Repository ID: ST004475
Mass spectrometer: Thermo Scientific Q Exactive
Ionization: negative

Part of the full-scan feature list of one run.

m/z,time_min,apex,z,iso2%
92.928,2.54,2.0e6,-,-
94.925,2.54,1.4e6,-,-
100.023,2.58,6.4e5,1,5
144.012,2.58,4.9e5,1,4
116.973,2.59,1.5e6,1,32
124.991,2.59,4.7e5,-,-
162.842,2.61,9.0e5,-,-
132.013,2.61,6.9e5,-,-
164.839,2.62,8.2e5,-,-
96.970,2.63,2.9e6,-,-
98.967,2.63,1.1e6,-,-
182.930,2.63,9.6e5,1,46
226.996,2.63,9.3e5,1,33
134.895,2.64,2.9e6,-,-
160.842,2.64,2.9e6,1,102
142.998,2.64,1.3e6,1,-
164.836,2.64,9.6e5,-,-
136.892,2.64,9.5e5,-,-
208.986,2.64,9.0e5,1,32
209.949,2.64,8.8e5,1,12
125.899,2.64,4.5e5,-,-
135.895,2.64,3.8e5,-,-
155.866,2.65,5.1e5,-,-
83.025,2.66,4.8e6,1,-
153.869,2.66,7.6e5,-,-
168.067,2.66,4.3e5,-,-
197.808,2.67,9.5e6,1,48
195.811,2.67,7.9e6,-,-
132.868,2.67,1.8e6,-,-
182.988,2.67,1.0e6,-,-
201.802,2.67,9.3e5,-,-
125.900,2.67,7.2e5,-,-
193.815,2.67,4.8e5,-,-
121.030,2.68,3.3e6,-,-
140.994,2.69,3.7e5,-,-
136.863,2.72,4.9e5,-,-
123.902,2.75,1.9e6,-,-
134.865,2.76,1.4e6,-,-
126.905,2.78,4.4e5,-,-
141.017,2.81,2.6e7,-,-
121.030,2.83,3.2e6,-,-
103.040,2.85,1.1e6,1,-
89.024,2.88,6.0e6,1,-
105.017,2.91,1.1e6,-,-
217.003,2.92,9.3e5,-,-
104.021,2.92,5.5e5,-,-
223.020,2.92,4.2e5,-,-
142.020,2.94,1.2e6,-,-
164.072,2.99,1.3e7,1,-
218.103,2.99,7.0e6,1,1
121.030,2.99,3.2e6,-,-
203.083,2.99,2.1e6,1,-
281.099,2.99,8.0e5,1,-
234.976,2.99,3.8e5,1,36
147.045,3.00,4.5e5,1,-
254.982,3.02,1.6e6,1,4
146.966,3.03,1.3e6,-,-
121.031,3.06,3.1e6,-,-
112.986,3.09,1.5e6,-,-
160.061,3.11,3.8e5,1,-
130.051,3.13,5.5e5,1,-
128.035,3.18,3.7e6,1,-
237.091,3.19,1.4e7,1,4
187.072,3.19,1.1e6,1,-
124.007,3.20,2.1e7,1,4
121.030,3.20,3.5e6,-,-
187.097,3.20,4.9e5,1,-
165.019,3.22,3.0e6,1,6
115.004,3.22,1.5e6,1,-
130.040,3.23,4.3e5,-,-
159.030,3.24,6.3e5,1,-
94.981,3.24,8.6e5,-,-
129.020,3.25,1.2e6,1,-
152.986,3.25,4.9e5,-,-
224.023,3.26,2.1e6,1,5
130.040,3.26,5.1e5,-,-
130.135,3.27,4.9e5,-,-
159.066,3.28,4.2e5,-,-
130.087,3.30,3.8e7,1,-
311.169,3.32,3.8e5,-,-
155.002,3.33,1.8e6,-,-
255.233,3.36,1.2e6,1,-
130.040,3.36,4.8e5,-,-
283.264,3.37,7.7e5,-,-
145.014,3.39,6.6e6,1,1
101.024,3.40,1.6e6,-,-
130.135,3.40,4.8e5,1,-
126.905,3.43,8.2e5,-,-
130.134,3.43,3.9e5,-,-
117.019,3.44,8.9e5,1,-
130.040,3.47,4.8e5,1,-
212.090,3.49,4.6e5,1,-
73.029,3.53,5.8e5,-,-
128.072,3.55,4.2e5,-,-
148.044,3.56,1.6e6,1,5
130.135,3.57,4.3e5,-,-
130.040,3.59,3.9e5,-,-
130.040,3.61,4.0e5,-,-
121.031,3.62,1.8e6,-,-
124.051,3.81,4.5e5,-,-
79.957,3.82,4.6e5,-,-
121.030,3.83,2.8e6,-,-
123.963,3.84,4.5e5,-,-
271.004,3.87,7.7e5,-,-
206.010,3.87,4.8e5,-,-
124.007,3.88,3.8e7,1,5
79.957,3.88,6.8e5,-,-
249.022,3.89,4.8e5,1,8
124.052,3.92,4.4e5,-,-
180.067,3.94,2.4e6,-,-
122.976,3.94,4.2e5,-,-
124.051,3.95,4.1e5,-,-
121.031,4.09,2.8e6,-,-
120.035,4.14,5.0e5,-,-
126.905,4.28,4.8e5,-,-
225.015,4.32,6.5e5,1,-
105.017,4.38,2.0e6,-,-
119.976,4.40,3.6e6,-,-
121.030,4.40,2.9e6,-,-
126.905,4.40,6.0e5,-,-
124.984,4.40,4.1e5,-,-
79.957,4.41,4.9e5,-,-
116.072,4.43,2.1e7,1,-
119.017,4.43,6.9e5,1,-
124.052,4.43,3.7e5,-,-
117.075,4.44,1.2e6,1,-
165.038,4.44,6.0e5,-,-
125.899,4.45,5.2e5,-,-
208.985,4.45,3.8e5,-,-
104.021,4.47,9.3e5,-,-
146.908,4.52,5.0e5,-,-
126.905,4.62,4.9e5,-,-
146.966,4.69,1.8e6,-,-
126.905,4.75,4.4e5,-,-
126.905,4.85,4.0e5,-,-
126.905,4.94,4.3e5,-,-
121.031,4.95,2.5e6,-,-
126.905,5.01,4.2e5,-,-
114.936,5.12,3.9e5,-,-
140.964,5.14,4.0e5,-,-
136.863,5.15,8.1e5,-,-
378.149,5.15,6.7e5,-,-
105.038,5.15,6.3e5,-,-
185.076,5.16,7.4e6,1,1
134.866,5.16,3.6e6,-,-
245.097,5.16,3.5e6,-,-
132.868,5.16,3.3e6,-,-
379.145,5.16,2.7e6,-,-
92.034,5.16,1.4e6,-,-
123.049,5.16,6.7e5,-,-
123.902,5.17,6.3e6,-,-
248.072,5.17,5.3e6,-,-
125.900,5.17,4.6e6,-,-
118.041,5.17,1.2e6,-,-
74.024,5.17,9.9e5,-,-
149.055,5.17,4.9e5,-,-
221.053,5.18,2.1e6,-,-
167.066,5.18,7.3e5,-,-
223.050,5.19,7.3e5,-,-
127.897,5.20,9.0e5,-,-
141.070,5.20,4.0e5,1,-
86.000,5.21,2.9e6,-,-
121.030,5.21,2.8e6,-,-
140.963,5.21,4.3e5,-,-
87.009,5.22,5.4e5,-,-
114.936,5.22,4.7e5,-,-
117.019,5.25,9.2e5,-,-
140.963,5.30,4.3e5,-,-
105.990,5.32,2.0e6,-,-
217.003,5.37,2.3e6,-,-
223.020,5.38,7.1e5,-,-
142.020,5.41,1.6e6,-,-
155.874,5.48,6.7e5,-,-
201.025,5.48,4.6e5,-,-
234.976,5.49,9.0e5,-,-
114.936,5.49,4.2e5,-,-
129.056,5.50,6.9e5,-,-
180.924,5.51,6.7e5,-,-
145.051,5.51,5.0e5,1,-
281.108,5.53,1.9e6,-,-
126.905,5.53,8.1e5,-,-
156.928,5.53,7.3e5,-,-
140.963,5.53,4.6e5,-,-
263.097,5.54,7.8e6,1,4
147.947,5.54,1.6e6,1,46
142.975,5.54,6.9e5,-,-
103.957,5.54,5.8e5,-,-
142.020,5.55,1.2e6,-,-
157.052,5.57,1.3e6,-,-
434.948,5.58,1.1e6,1,22
310.934,5.58,7.0e5,-,-
532.925,5.59,3.7e5,1,36
156.991,5.60,3.5e8,1,8
352.945,5.60,1.9e7,1,22
254.968,5.60,1.8e7,1,15
450.922,5.60,6.7e6,1,25
336.971,5.60,2.3e6,1,15
548.898,5.60,1.9e6,1,36
143.970,5.60,5.7e5,-,-
408.911,5.60,5.2e5,-,-
